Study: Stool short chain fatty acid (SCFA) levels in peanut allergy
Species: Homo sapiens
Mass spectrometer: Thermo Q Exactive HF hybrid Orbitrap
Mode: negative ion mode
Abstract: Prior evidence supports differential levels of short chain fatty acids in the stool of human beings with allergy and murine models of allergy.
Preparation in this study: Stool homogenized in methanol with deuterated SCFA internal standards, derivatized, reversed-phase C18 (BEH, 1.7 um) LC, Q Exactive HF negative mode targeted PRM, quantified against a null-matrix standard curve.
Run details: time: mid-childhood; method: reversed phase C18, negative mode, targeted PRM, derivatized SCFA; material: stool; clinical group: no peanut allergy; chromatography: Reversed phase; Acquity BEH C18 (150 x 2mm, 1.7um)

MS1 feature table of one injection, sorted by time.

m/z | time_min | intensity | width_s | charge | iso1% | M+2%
261.8925 | 4.12 | 1.0e4 | 4 | - | - | -
193.9262 | 4.12 | 1.0e4 | 3 | - | - | -
176.9597 | 4.12 | 1.8e4 | 20 | - | - | -
159.8593 | 4.12 | 1.6e4 | 2 | - | - | -
273.9186 | 4.12 | 1.4e4 | 3 | - | - | -
244.8506 | 4.12 | 1.3e4 | 2 | - | - | -
312.8597 | 4.12 | 1.3e4 | 2 | - | - | -
384.8624 | 4.12 | 1.1e4 | 2 | - | - | -
262.9119 | 4.13 | 4.5e4 | 17 | - | - | -
257.9192 | 4.13 | 2.4e4 | 17 | - | - | -
328.8312 | 4.13 | 1.8e4 | 3 | - | - | -
231.8536 | 4.13 | 1.3e4 | 4 | - | - | -
150.9335 | 4.13 | 1.1e4 | 2 | - | - | -
182.8994 | 4.13 | 3.9e4 | 17 | - | - | -
250.8875 | 4.13 | 2.4e4 | 19 | - | - | -
184.8947 | 4.13 | 1.7e4 | 8 | - | - | -
252.9164 | 4.13 | 1.4e4 | 7 | - | - | -
176.0652 | 4.13 | 1.0e4 | 3 | - | - | -
358.8416 | 4.14 | 2.2e4 | 10 | - | - | -
357.8388 | 4.14 | 1.6e4 | 11 | - | - | -
388.8419 | 4.14 | 1.4e4 | 5 | - | - | -
316.9481 | 4.14 | 1.3e4 | 9 | - | - | -
292.1054 | 4.14 | 1.2e4 | 2 | - | - | -
207.0518 | 4.14 | 2.0e4 | 3 | - | - | -
294.8308 | 4.14 | 1.4e4 | 6 | - | - | -
156.0487 | 4.14 | 1.4e4 | 5 | - | - | -
172.9572 | 4.14 | 1.3e4 | 4 | - | - | -
257.9137 | 4.15 | 2.1e4 | 19 | - | - | -
165.0186 | 4.15 | 1.4e4 | 2 | - | - | -
360.8813 | 4.15 | 1.3e4 | 2 | - | - | -
269.8565 | 4.15 | 1.2e4 | 2 | - | - | -
157.8622 | 4.15 | 2.0e4 | 15 | - | - | -
232.9443 | 4.15 | 1.7e4 | 16 | - | - | -
204.9351 | 4.15 | 1.5e4 | 8 | - | - | -
218.9631 | 4.15 | 1.5e4 | 11 | - | - | -
233.9349 | 4.15 | 1.3e4 | 6 | - | - | -
158.0814 | 4.15 | 1.2e4 | 3 | - | - | -
209.9264 | 4.15 | 1.1e4 | 4 | - | - | -
274.9373 | 4.15 | 1.1e4 | 2 | - | - | -
196.9213 | 4.16 | 2.4e4 | 22 | - | - | -
209.9350 | 4.16 | 2.0e4 | 19 | - | - | -
159.8592 | 4.16 | 1.3e4 | 2 | - | - | -
187.8731 | 4.16 | 3.9e4 | 14 | - | - | -
261.8511 | 4.16 | 3.8e4 | 16 | - | - | -
328.9040 | 4.16 | 3.1e4 | 11 | - | - | -
207.0518 | 4.16 | 2.1e4 | 1 | - | - | -
253.9551 | 4.16 | 1.6e4 | 15 | - | - | -
273.9186 | 4.16 | 1.5e4 | 3 | - | - | -
216.9091 | 4.16 | 1.4e4 | 1 | - | - | -
249.0993 | 4.16 | 1.2e4 | 2 | - | - | -
246.8865 | 4.17 | 3.1e4 | 25 | - | - | -
219.8623 | 4.17 | 1.8e4 | 10 | - | - | -
265.8956 | 4.17 | 1.7e4 | 17 | - | - | -
277.8769 | 4.17 | 1.6e4 | 9 | - | - | -
328.8298 | 4.17 | 1.5e4 | 1 | - | - | -
210.8944 | 4.17 | 1.3e4 | 2 | - | - | -
159.9810 | 4.17 | 1.3e4 | 9 | - | - | -
294.9535 | 4.17 | 2.0e4 | 21 | - | - | -
280.8250 | 4.17 | 2.0e4 | 11 | - | - | -
291.8838 | 4.17 | 1.7e4 | 10 | - | - | -
179.0932 | 4.17 | 1.3e4 | 2 | - | - | -
204.0774 | 4.17 | 1.2e4 | 3 | - | - | -
216.9186 | 4.17 | 1.1e4 | 5 | - | - | -
343.9063 | 4.17 | 1.0e4 | 5 | - | - | -
257.8567 | 4.17 | 1.5e4 | 6 | - | - | -
158.0715 | 4.17 | 1.3e4 | 2 | - | - | -
199.8990 | 4.18 | 4.4e4 | 19 | - | - | -
324.8589 | 4.18 | 1.6e4 | 15 | - | - | -
211.8305 | 4.18 | 1.6e4 | 8 | - | - | -
190.9753 | 4.18 | 2.5e4 | 2 | - | - | -
189.8702 | 4.18 | 2.3e4 | 15 | - | - | -
156.9149 | 4.18 | 1.7e4 | 19 | - | - | -
231.8536 | 4.18 | 1.4e4 | 5 | - | - | -
240.9553 | 4.18 | 1.4e4 | 7 | - | - | -
242.0782 | 4.18 | 1.3e4 | 6 | - | - | -
241.0942 | 4.18 | 1.2e4 | 2 | - | - | -
244.0128 | 4.18 | 1.1e4 | 2 | - | - | -
331.9327 | 4.19 | 1.9e4 | 15 | - | - | -
193.9316 | 4.19 | 1.5e4 | 9 | - | - | -
330.8994 | 4.19 | 1.4e4 | 9 | - | - | -
265.8900 | 4.19 | 2.1e4 | 21 | - | - | -
165.0185 | 4.19 | 1.3e4 | 2 | - | - | -
172.9573 | 4.19 | 1.2e4 | 3 | - | - | -
322.8868 | 4.20 | 2.2e4 | 15 | - | - | -
203.8440 | 4.21 | 2.7e4 | 18 | - | - | -
188.8871 | 4.21 | 1.7e4 | 5 | - | - | -
244.8505 | 4.21 | 1.4e4 | 8 | - | - | -
247.9237 | 4.22 | 2.4e4 | 18 | - | - | -
259.8163 | 4.22 | 1.8e4 | 15 | - | - | -
229.8741 | 4.22 | 1.7e4 | 17 | - | - | -
213.8872 | 4.22 | 1.7e4 | 14 | - | - | -
243.8665 | 4.22 | 1.6e4 | 13 | - | - | -
179.0649 | 4.22 | 1.5e4 | 9 | - | - | -
223.0471 | 4.22 | 1.4e4 | 3 | - | - | -
232.9263 | 4.22 | 1.4e4 | 2 | - | - | -
179.8412 | 4.22 | 2.3e4 | 18 | - | - | -
309.8703 | 4.22 | 1.6e4 | 14 | - | - | -
245.8636 | 4.22 | 1.5e4 | 8 | - | - | -
349.9376 | 4.22 | 1.5e4 | 10 | - | - | -
212.9827 | 4.22 | 1.4e4 | 5 | - | - | -
